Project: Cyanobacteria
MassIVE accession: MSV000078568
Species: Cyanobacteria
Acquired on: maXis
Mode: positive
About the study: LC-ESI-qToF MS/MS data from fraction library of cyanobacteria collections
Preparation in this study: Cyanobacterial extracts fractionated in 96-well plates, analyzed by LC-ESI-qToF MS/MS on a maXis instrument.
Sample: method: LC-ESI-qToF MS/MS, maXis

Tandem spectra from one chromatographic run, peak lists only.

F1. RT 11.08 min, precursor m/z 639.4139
strong (>30%): 639.4084
medium (5-30%): 57.9795 111.1185 158.9635 424.8279 456.2274 569.3134 636.4933 637.3455 637.4404

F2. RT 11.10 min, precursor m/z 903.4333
strong (>30%): 903.4276
weak (<5%): 158.9655 226.9499 441.2968 442.2987 566.8856 634.8778 702.8709 883.4478 900.6638

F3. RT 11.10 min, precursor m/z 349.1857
strong (>30%): 349.1836
medium (5-30%): 90.9809 96.0928 149.9525 226.9563 275.1120 306.2749 347.0794 347.1271 347.1544

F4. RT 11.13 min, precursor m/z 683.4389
strong (>30%): 683.4332
medium (5-30%): 93.0715 137.0994 148.1157 243.1168 419.2415 431.7636 481.2686 613.3322 680.4327

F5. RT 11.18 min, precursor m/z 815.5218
strong (>30%): 815.5115
medium (5-30%): 226.9488 253.0690 274.9836 275.1124 469.3257 633.2823 699.5022 769.4945 811.5737

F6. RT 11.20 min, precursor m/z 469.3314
strong (>30%): 469.3274
medium (5-30%): 129.9794 132.9827 226.9413 265.9573 315.1716 336.8154 373.2040 466.5294 467.7940

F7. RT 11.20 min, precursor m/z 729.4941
strong (>30%): 726.5067 727.4532 729.4940
medium (5-30%): 197.9776 226.9517 291.2363 393.1925 592.8214 645.5815 658.6091

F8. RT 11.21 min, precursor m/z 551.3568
strong (>30%): 551.3512
medium (5-30%): 213.2341 243.9423 458.3932 481.2609 548.3590 548.3912 549.3972 549.4495 549.5911

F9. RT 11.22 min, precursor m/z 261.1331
strong (>30%): 261.1303
medium (5-30%): 259.1095
weak (<5%): 128.9354 218.1473 258.2714 259.0300 259.0773

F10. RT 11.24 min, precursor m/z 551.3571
strong (>30%): 551.3527
medium (5-30%): 226.2580 291.2709 377.2052 465.2550 466.2470 481.2600 482.2638 549.4011 549.4570

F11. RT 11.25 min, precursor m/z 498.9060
strong (>30%): 226.9508
medium (5-30%): 101.0421 158.9665 294.9358 361.1266 463.2686 495.5665 496.5599 496.8401 497.2262

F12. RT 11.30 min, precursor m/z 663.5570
strong (>30%): 663.5510
medium (5-30%): 226.9514 362.9252 430.9147 524.8315 661.4852
weak (<5%): 525.2875 530.4517 660.4987 661.4467

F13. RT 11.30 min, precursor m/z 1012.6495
strong (>30%): 674.3669 756.4040 757.4025 1012.6367
medium (5-30%): 507.2974 577.2791 636.2855 758.4048 759.4146 1009.6439

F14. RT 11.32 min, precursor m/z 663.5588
strong (>30%): 663.5533
medium (5-30%): 226.9506 389.1971 430.9113 661.4692 661.5779
weak (<5%): 273.1284 345.2349 593.7994 661.5174

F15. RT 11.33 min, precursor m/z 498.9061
strong (>30%): 226.9520 270.2423 298.2738 299.2773
medium (5-30%): 158.9637 271.2450 362.9251 364.9302 495.5725 497.2313

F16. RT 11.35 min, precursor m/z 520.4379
strong (>30%): 520.4331
medium (5-30%): 270.2423 271.2447 298.2736
weak (<5%): 270.3152 299.2783 300.2887 326.3046 485.2784 517.2884

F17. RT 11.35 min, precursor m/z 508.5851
strong (>30%): 508.5821
medium (5-30%): 200.1088 256.3004 352.2003 374.8862 447.3309 469.3279 480.5111 505.8190 506.3921

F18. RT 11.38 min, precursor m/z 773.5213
strong (>30%): 226.9514 771.4894 773.5122
medium (5-30%): 158.9623 185.0564 362.9467 389.2128 430.9138 497.3083 634.8861

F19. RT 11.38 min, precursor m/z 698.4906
strong (>30%): 226.9511 430.9174 698.4838
medium (5-30%): 158.9687 294.9403 362.9194 385.2065 442.2730 627.3755 695.5023

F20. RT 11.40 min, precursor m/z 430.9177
strong (>30%): 226.9512
medium (5-30%): 182.8954 209.0465 227.9545 294.9397 311.3037 315.1537 428.2203 429.1729 429.3191

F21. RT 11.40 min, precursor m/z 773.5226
strong (>30%): 226.9488 771.4808 773.5153
medium (5-30%): 158.9624 239.2370 430.9131 497.3044 498.9019 517.2811 770.5156

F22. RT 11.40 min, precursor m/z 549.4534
strong (>30%): 549.4493
medium (5-30%): 127.1495 269.1202 309.2494 325.3682 336.2930 465.2288 481.2596 503.2451 547.4553

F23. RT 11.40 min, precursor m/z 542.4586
strong (>30%): 542.4543
medium (5-30%): 158.9622 194.1122 195.1145 270.2408 337.1366 422.3325 494.5287 540.0756 540.5032

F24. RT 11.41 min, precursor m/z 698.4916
strong (>30%): 226.9527 698.4860
medium (5-30%): 158.9698 430.9185 454.1416 566.8973 630.4044 664.4480 696.0125 696.5000

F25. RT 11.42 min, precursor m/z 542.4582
strong (>30%): 542.4541
medium (5-30%): 194.1112 195.1313 215.1796 221.9379 270.2386 374.8778 477.4201 498.4531 539.5832

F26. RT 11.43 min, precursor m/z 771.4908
strong (>30%): 226.9507 771.4860
medium (5-30%): 158.9617 305.2827 362.9239 430.9111 465.2057 498.9015 701.3912 768.5196

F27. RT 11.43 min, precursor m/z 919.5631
strong (>30%): 919.5550
medium (5-30%): 226.9518 362.9330 438.5027 531.2284 591.2536 592.2592 608.2701 678.3039 832.5603

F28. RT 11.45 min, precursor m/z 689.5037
strong (>30%): 284.9848 469.4752 488.5862 546.5023 685.7054 686.6041 686.8226 687.3515 687.6132 687.6849

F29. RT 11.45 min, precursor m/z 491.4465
strong (>30%): 489.5468
medium (5-30%): 136.1086 176.1850 227.0259 229.0157 289.2480 410.7304 438.3111 488.9382 489.3629

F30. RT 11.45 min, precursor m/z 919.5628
strong (>30%): 227.0056 591.4020 815.7396 875.7709 901.7537
medium (5-30%): 521.3775 531.3615 592.4055 659.4459 677.4577
